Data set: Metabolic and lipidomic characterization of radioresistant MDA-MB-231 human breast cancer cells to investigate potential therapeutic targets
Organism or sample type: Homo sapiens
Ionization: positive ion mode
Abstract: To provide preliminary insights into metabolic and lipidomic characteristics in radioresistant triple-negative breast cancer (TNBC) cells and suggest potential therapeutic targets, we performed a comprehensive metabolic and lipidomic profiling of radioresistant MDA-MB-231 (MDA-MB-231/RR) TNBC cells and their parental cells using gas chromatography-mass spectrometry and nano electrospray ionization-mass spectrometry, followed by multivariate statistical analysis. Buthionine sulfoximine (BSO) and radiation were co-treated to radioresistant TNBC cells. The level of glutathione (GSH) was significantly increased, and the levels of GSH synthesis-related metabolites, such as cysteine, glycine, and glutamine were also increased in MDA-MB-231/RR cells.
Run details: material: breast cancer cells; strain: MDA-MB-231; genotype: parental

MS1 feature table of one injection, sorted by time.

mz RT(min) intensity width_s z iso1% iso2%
594.2 0.17 2.8e4 4 - - -
733.2 0.17 2.1e4 3 - - -
895.3 0.17 2.0e4 2 - - -
612.9 0.17 1.8e4 9 - - -
609.5 0.17 2.0e4 2 - - -
612.9 0.17 1.9e4 9 - - -
1035.3 0.17 1.6e4 3 1 92 -
931.9 0.17 1.5e4 3 - - -
791.8 0.17 1.5e4 2 - - -
687.2 0.17 1.4e4 11 - - -
820.1 0.18 2.9e4 12 - - -
746.6 0.18 2.5e4 6 - - -
817.6 0.18 2.2e4 6 - - -
703.5 0.18 1.9e4 3 - - -
832.4 0.18 1.8e4 9 - - -
607.8 0.18 1.7e4 6 - - -
720.0 0.18 1.7e4 2 - - -
1042.0 0.18 1.6e4 3 - - -
685.3 0.18 1.5e4 1 - - -
766.4 0.18 1.5e4 7 - - -
1039.9 0.18 1.5e4 2 1 87 -
783.5 0.18 1.9e4 8 - - -
641.1 0.18 1.8e4 5 - - -
1028.4 0.18 1.8e4 1 - - -
683.9 0.18 1.7e4 5 - - -
591.2 0.18 1.7e4 1 - - -
1037.1 0.18 1.7e4 4 - - -
798.0 0.18 1.6e4 2 - - -
773.8 0.18 1.6e4 7 - - -
1070.8 0.18 1.5e4 5 - - -
576.9 0.18 2.3e4 2 - - -
799.2 0.18 1.8e4 6 - - -
687.5 0.18 1.5e4 3 - - -
733.9 0.18 2.5e4 1 - - -
784.3 0.18 2.5e4 3 - - -
825.1 0.18 2.0e4 1 - - -
895.0 0.18 1.7e4 1 - - -
642.4 0.18 1.6e4 1 - - -
986.2 0.18 1.6e4 3 - - -
733.5 0.18 3.1e4 8 - - -
820.9 0.18 2.5e4 2 - - -
810.6 0.18 2.3e4 6 - - -
754.5 0.18 2.1e4 5 - - -
812.5 0.18 1.9e4 10 - - -
1015.1 0.18 1.8e4 1 - - -
719.5 0.18 1.7e4 10 - - -
703.8 0.18 1.5e4 2 - - -
706.1 0.18 1.5e4 2 - - -
793.3 0.18 1.5e4 3 - - -
1057.5 0.18 1.4e4 4 - - -
532.1 0.19 2.0e4 2 - - -
721.3 0.19 1.8e4 5 - - -
986.4 0.19 1.6e4 13 - - -
776.0 0.19 1.5e4 5 - - -
642.0 0.19 1.5e4 7 - - -
1072.4 0.19 1.5e4 1 - - -
984.6 0.19 1.5e4 5 - - -
817.1 0.19 2.7e4 11 - - -
744.5 0.19 2.0e4 5 - - -
791.3 0.19 1.6e4 4 - - -
816.2 0.19 2.4e4 3 - - -
815.3 0.19 1.9e4 3 - - -
707.3 0.19 1.7e4 7 - - -
795.5 0.19 1.5e4 5 - - -
895.7 0.19 2.3e4 3 1 77 -
822.9 0.19 2.1e4 4 - - -
822.9 0.19 2.0e4 3 - - -
776.7 0.19 1.9e4 1 - - -
763.0 0.19 1.7e4 4 - - -
1038.9 0.19 1.4e4 2 - - -
746.5 0.19 3.0e4 14 - - -
806.6 0.19 1.7e4 5 - - -
684.1 0.19 1.6e4 9 - - -
484.9 0.19 1.6e4 3 - - -
1027.1 0.19 1.6e4 3 - - -
641.1 0.19 1.6e4 12 - - -
657.1 0.19 1.5e4 5 - - -
1036.8 0.19 1.5e4 2 - - -
628.4 0.19 1.5e4 7 - - -
805.3 0.20 3.0e4 2 - - -
591.3 0.20 2.6e4 1 - - -
821.1 0.20 2.2e4 11 - - -
1072.0 0.20 2.0e4 6 - - -
796.2 0.20 1.8e4 11 - - -
896.3 0.20 2.3e4 5 - - -
808.5 0.20 1.9e4 4 - - -
676.9 0.20 1.6e4 2 - - -
632.9 0.20 1.5e4 4 - - -
579.1 0.20 2.8e4 8 - - -
532.2 0.20 2.4e4 5 - - -
1008.9 0.20 2.4e4 2 - - -
985.2 0.20 2.3e4 7 - - -
834.3 0.20 2.1e4 6 - - -
794.6 0.20 2.1e4 5 - - -
768.5 0.20 2.1e4 7 1 54 -
985.4 0.20 2.0e4 5 - - -
703.2 0.20 1.9e4 2 - - -
1041.4 0.20 1.6e4 5 1 76 -
1038.6 0.20 1.6e4 4 1 103 -
831.5 0.20 1.6e4 3 - - -
1060.1 0.20 1.4e4 1 - - -
564.3 0.20 2.3e4 4 - - -
576.7 0.20 2.3e4 5 - - -
564.0 0.20 2.3e4 1 - - -
797.9 0.20 1.7e4 2 - - -
676.2 0.20 1.7e4 5 - - -
1034.9 0.20 1.7e4 6 - - -
522.9 0.20 1.6e4 7 - - -
630.8 0.20 1.5e4 2 - - -
1044.3 0.20 1.4e4 2 - - -
718.5 0.20 2.6e4 11 - - -
592.6 0.20 2.4e4 8 - - -
774.8 0.20 2.1e4 12 - - -
704.8 0.20 2.1e4 6 - - -
576.3 0.20 1.9e4 7 - - -
813.7 0.20 1.9e4 5 - - -
809.5 0.20 1.9e4 4 1 78 -
563.6 0.20 1.9e4 1 - - -
897.2 0.20 1.9e4 4 - - -
596.8 0.20 1.8e4 8 - - -
606.8 0.20 1.8e4 3 - - -
631.1 0.20 1.7e4 4 - - -
790.7 0.20 1.7e4 4 - - -
687.9 0.20 1.5e4 6 - - -
1032.6 0.20 1.5e4 3 - - -
774.5 0.21 2.3e4 2 - - -
834.4 0.21 2.1e4 5 - - -
1129.5 0.21 2.0e4 1 - - -
820.9 0.21 1.8e4 1 - - -
626.3 0.21 1.7e4 10 - - -
1169.5 0.21 1.7e4 4 - - -
531.9 0.21 1.6e4 1 - - -
504.6 0.21 1.6e4 6 - - -
812.9 0.21 1.4e4 5 - - -
1071.4 0.21 1.8e4 2 - - -
1057.2 0.21 1.4e4 2 1 96 -
706.5 0.21 2.4e4 6 - - -
626.7 0.21 2.2e4 5 - - -
577.1 0.21 2.2e4 2 - - -
1169.1 0.21 2.0e4 3 - - -
627.7 0.21 1.6e4 3 - - -
748.0 0.21 1.6e4 14 - - -
600.6 0.21 1.6e4 7 - - -
777.4 0.21 1.4e4 6 - - -
626.8 0.21 2.2e4 5 - - -
798.6 0.21 2.1e4 8 - - -
748.4 0.21 1.7e4 4 - - -
480.6 0.21 1.7e4 6 - - -
575.7 0.21 1.6e4 3 - - -
1033.4 0.21 1.6e4 5 1 78 -
593.1 0.21 3.1e4 2 - - -
895.4 0.21 2.2e4 2 1 72 -
562.7 0.21 2.2e4 3 - - -
783.5 0.21 2.1e4 6 - - -
579.5 0.21 2.0e4 2 - - -
719.6 0.21 2.0e4 3 - - -
796.9 0.21 2.0e4 14 - - -
1014.6 0.21 1.9e4 3 1 61 -
750.4 0.21 1.6e4 5 - - -
1072.3 0.21 1.6e4 4 - - -
1040.5 0.21 1.5e4 4 1 74 -
814.9 0.22 2.2e4 5 1 73 -
719.9 0.22 2.1e4 2 - - -
613.1 0.22 2.0e4 3 - - -
812.7 0.22 1.9e4 4 - - -
792.2 0.22 1.4e4 4 - - -
789.4 0.22 3.1e4 6 - - -
768.6 0.22 2.4e4 2 - - -
833.0 0.22 2.2e4 3 - - -
703.6 0.22 1.9e4 10 - - -
677.2 0.22 1.9e4 2 - - -
895.4 0.22 1.9e4 2 1 84 -
685.0 0.22 1.8e4 4 - - -
809.4 0.22 1.7e4 10 - - -
825.1 0.22 1.7e4 5 1 79 -
1014.9 0.22 1.5e4 2 - - -
831.8 0.22 1.5e4 5 - - -
686.4 0.22 1.5e4 2 - - -
616.8 0.22 1.5e4 9 - - -
850.5 0.22 1.5e4 3 - - -
623.0 0.22 1.5e4 2 - - -
578.4 0.22 2.9e4 5 - - -
1035.9 0.22 2.0e4 3 - - -
721.4 0.22 2.0e4 6 - - -
614.9 0.22 1.9e4 11 - - -
747.5 0.22 1.8e4 6 - - -
784.0 0.22 1.6e4 1 - - -
1056.6 0.22 1.6e4 1 - - -
960.4 0.22 1.5e4 2 - - -
986.9 0.22 1.4e4 3 - - -
1043.9 0.22 1.4e4 5 - - -
782.6 0.22 2.7e4 5 - - -
816.6 0.22 2.4e4 8 - - -
775.3 0.22 2.3e4 2 - - -
508.6 0.22 2.3e4 4 - - -
772.6 0.22 1.9e4 3 - - -
1036.1 0.22 1.8e4 3 - - -
616.7 0.22 1.6e4 1 - - -
688.2 0.22 1.5e4 2 1 70 -
839.4 0.22 1.4e4 2 1 77 -
818.5 0.23 3.1e4 1 - - -
762.7 0.23 2.4e4 2 - - -
592.3 0.23 2.1e4 3 - - -
774.8 0.23 2.0e4 6 - - -
985.6 0.23 1.9e4 7 - - -
703.3 0.23 1.8e4 2 - - -
625.9 0.23 1.8e4 9 - - -
537.1 0.23 1.6e4 4 - - -
823.8 0.23 1.5e4 6 - - -
824.5 0.23 1.5e4 1 - - -
641.7 0.23 1.5e4 10 - - -
614.1 0.23 1.4e4 6 - - -
797.8 0.23 1.4e4 5 - - -
794.5 0.23 2.3e4 5 1 63 -
626.7 0.23 2.0e4 7 - - -
686.1 0.23 1.9e4 6 - - -
790.0 0.23 1.9e4 3 - - -
625.1 0.23 1.8e4 9 - - -
792.8 0.23 1.8e4 2 - - -
641.3 0.23 1.7e4 5 - - -
791.0 0.23 1.7e4 8 - - -
792.5 0.23 1.6e4 11 - - -
586.0 0.23 1.6e4 3 - - -
811.4 0.23 1.6e4 10 - - -
617.0 0.23 1.5e4 3 - - -
508.9 0.23 1.5e4 2 - - -
639.5 0.23 1.5e4 6 - - -
718.5 0.23 2.3e4 5 1 57 -
895.7 0.23 2.3e4 3 - - -
808.5 0.23 2.0e4 5 1 75 -
780.5 0.23 1.9e4 2 1 61 -
627.3 0.23 1.8e4 10 - - -
623.1 0.23 1.7e4 4 - - -
1039.0 0.23 1.7e4 1 - - -
730.5 0.23 1.6e4 8 - - -
1041.9 0.23 1.4e4 3 - - -
1009.4 0.23 2.4e4 8 - - -
816.2 0.23 2.1e4 3 - - -
532.3 0.23 1.7e4 2 - - -
615.1 0.23 1.7e4 8 - - -
770.5 0.23 1.5e4 4 - - -
1034.6 0.23 1.5e4 7 - - -
744.5 0.23 1.5e4 4 - - -
706.2 0.23 1.4e4 2 - - -
592.9 0.23 3.0e4 8 - - -
735.4 0.23 2.2e4 1 - - -
835.2 0.23 2.1e4 2 - - -
585.2 0.23 2.0e4 1 - - -
823.1 0.23 1.9e4 6 - - -
748.5 0.23 1.9e4 5 - - -
793.4 0.23 1.6e4 2 - - -
959.9 0.23 1.5e4 1 1 54 -
906.6 0.23 1.5e4 1 - - -
1074.9 0.23 1.5e4 1 - - -
800.0 0.24 2.9e4 2 - - -
818.0 0.24 2.6e4 1 - - -
607.8 0.24 1.9e4 4 - - -
508.7 0.24 1.9e4 9 - - -
986.4 0.24 1.8e4 9 - - -
896.8 0.24 1.6e4 3 - - -
836.9 0.24 1.6e4 3 - - -
831.0 0.24 1.6e4 11 - - -
600.9 0.24 1.6e4 2 - - -
811.9 0.24 1.4e4 3 - - -
832.1 0.24 1.6e4 3 - - -
822.9 0.24 2.3e4 2 - - -
783.6 0.24 1.7e4 8 - - -
562.7 0.24 1.7e4 2 - - -
625.8 0.24 1.6e4 10 - - -
814.7 0.24 1.6e4 6 - - -
734.6 0.24 2.6e4 4 1 55 -
759.7 0.24 2.0e4 1 - - -
762.5 0.25 2.5e4 7 1 50 -
615.3 0.25 1.7e4 6 - - -
830.7 0.25 1.5e4 1 - - -
576.5 0.25 2.1e4 5 - - -
606.5 0.25 1.5e4 7 - - -
784.4 0.25 2.5e4 4 - - -
580.7 0.25 1.5e4 10 - - -
623.7 0.25 1.4e4 1 - - -
805.4 0.25 2.4e4 2 - - -
759.8 0.25 2.4e4 3 - - -
817.2 0.25 2.3e4 3 - - -
1010.2 0.25 2.0e4 1 - - -
790.4 0.25 1.5e4 1 - - -
782.6 0.25 2.1e4 3 - - -
791.1 0.25 1.6e4 3 1 69 -
607.1 0.26 1.7e4 10 - - -
608.9 0.26 3.1e4 10 - - -
814.2 0.26 1.6e4 1 - - -
1084.5 0.26 1.7e4 2 - - -
614.2 0.27 1.8e4 8 - - -
758.4 0.27 3.0e4 7 - - -
794.5 0.27 1.6e4 6 - - -
611.6 0.27 1.7e4 3 - - -
684.2 0.27 1.7e4 2 - - -
790.8 0.27 1.5e4 2 - - -
610.0 0.27 2.2e4 7 - - -
806.5 0.27 1.6e4 8 - - -
596.4 0.28 1.4e4 3 - - -
1010.2 0.28 2.8e4 6 - - -
734.5 0.28 2.2e4 1 - - -
576.5 0.28 2.2e4 13 - - -
836.1 0.28 1.5e4 4 - - -
808.2 0.28 1.5e4 2 - - -
758.7 0.28 2.7e4 5 - - -
1010.0 0.28 1.9e4 1 - - -
1009.7 0.28 1.7e4 1 - - -
824.4 0.28 1.7e4 3 - - -
597.0 0.28 1.5e4 1 - - -
761.2 0.28 3.1e4 1 - - -
616.1 0.28 1.5e4 12 - - -
817.2 0.29 2.3e4 2 - - -
808.5 0.29 2.0e4 4 - - -
612.7 0.29 1.7e4 3 - - -
522.5 0.29 1.5e4 6 - - -
784.5 0.29 2.3e4 3 - - -
775.6 0.29 1.8e4 7 - - -
818.2 0.29 2.6e4 9 - - -
720.9 0.29 1.7e4 1 - - -
720.5 0.30 3.1e4 6 - - -
819.7 0.30 2.9e4 1 - - -
744.6 0.30 1.7e4 4 - - -
631.0 0.30 1.6e4 5 - - -
591.9 0.30 1.6e4 9 - - -
565.1 0.30 1.5e4 8 - - -
718.5 0.30 2.2e4 6 - - -
585.3 0.30 1.8e4 4 - - -
564.9 0.30 1.6e4 1 - - -
747.1 0.30 1.5e4 7 - - -
824.1 0.30 1.5e4 9 - - -
734.5 0.31 2.5e4 6 - - -
782.5 0.31 2.3e4 5 - - -
815.1 0.31 1.8e4 8 - - -
703.3 0.31 1.8e4 5 - - -
838.1 0.31 1.5e4 3 - - -
821.2 0.31 2.0e4 9 - - -
617.0 0.31 1.5e4 5 - - -
822.2 0.31 1.8e4 5 - - -
537.2 0.31 1.7e4 6 - - -
1042.0 0.31 1.4e4 3 - - -
790.1 0.31 2.2e4 11 1 64 -
721.5 0.31 2.1e4 5 - - -
825.1 0.31 2.0e4 11 1 57 -
1009.6 0.31 1.8e4 1 - - -
720.4 0.32 2.9e4 3 1 57 -
1014.4 0.32 1.9e4 1 - - -
833.1 0.32 1.5e4 5 - - -
608.6 0.32 2.7e4 6 - - -
594.1 0.32 2.3e4 2 - - -
615.1 0.32 2.1e4 4 - - -
684.0 0.32 1.6e4 3 - - -
685.3 0.32 1.4e4 4 - - -
832.1 0.32 1.4e4 3 - - -
1061.3 0.32 1.4e4 1 - - -
613.1 0.32 1.7e4 9 - - -
1168.1 0.32 1.5e4 2 - - -
607.0 0.32 1.4e4 7 - - -
825.4 0.32 1.4e4 3 1 61 -
789.3 0.32 2.9e4 4 1 65 -
758.9 0.32 2.5e4 2 - - -
810.7 0.32 1.5e4 3 - - -
799.3 0.32 1.5e4 3 - - -
747.5 0.33 1.9e4 3 - - -
810.3 0.33 1.8e4 10 1 70 -
985.0 0.33 1.6e4 6 - - -
1168.3 0.33 1.6e4 2 1 54 -
823.9 0.33 1.6e4 4 - - -
805.7 0.33 1.5e4 6 - - -
593.1 0.33 2.1e4 5 - - -
783.5 0.33 1.9e4 6 - - -
833.9 0.33 1.8e4 7 - - -
592.2 0.33 1.7e4 1 - - -
824.7 0.33 1.6e4 2 - - -
776.5 0.33 1.4e4 2 - - -
600.9 0.33 1.6e4 4 - - -
624.8 0.33 1.4e4 1 - - -
1013.6 0.33 3.0e4 2 - - -
1010.2 0.33 2.5e4 4 - - -
585.0 0.33 1.9e4 8 - - -
704.5 0.33 1.6e4 6 - - -
807.6 0.33 1.4e4 6 - - -
746.5 0.34 2.7e4 11 - - -
576.3 0.34 2.5e4 7 - - -
718.4 0.34 1.9e4 6 - - -
627.1 0.34 1.9e4 4 - - -
504.6 0.34 1.4e4 5 - - -
735.5 0.34 1.5e4 8 - - -
812.5 0.35 1.4e4 9 - - -
733.7 0.35 2.5e4 2 - - -
703.5 0.35 1.7e4 5 - - -
1054.7 0.35 1.5e4 4 - - -
578.7 0.35 2.8e4 1 - - -
720.7 0.35 2.6e4 2 - - -
591.1 0.35 2.1e4 6 - - -
532.4 0.35 1.6e4 2 - - -
832.3 0.35 1.6e4 3 - - -
586.2 0.35 1.5e4 6 - - -
640.8 0.36 1.5e4 6 - - -
584.6 0.36 1.5e4 5 - - -
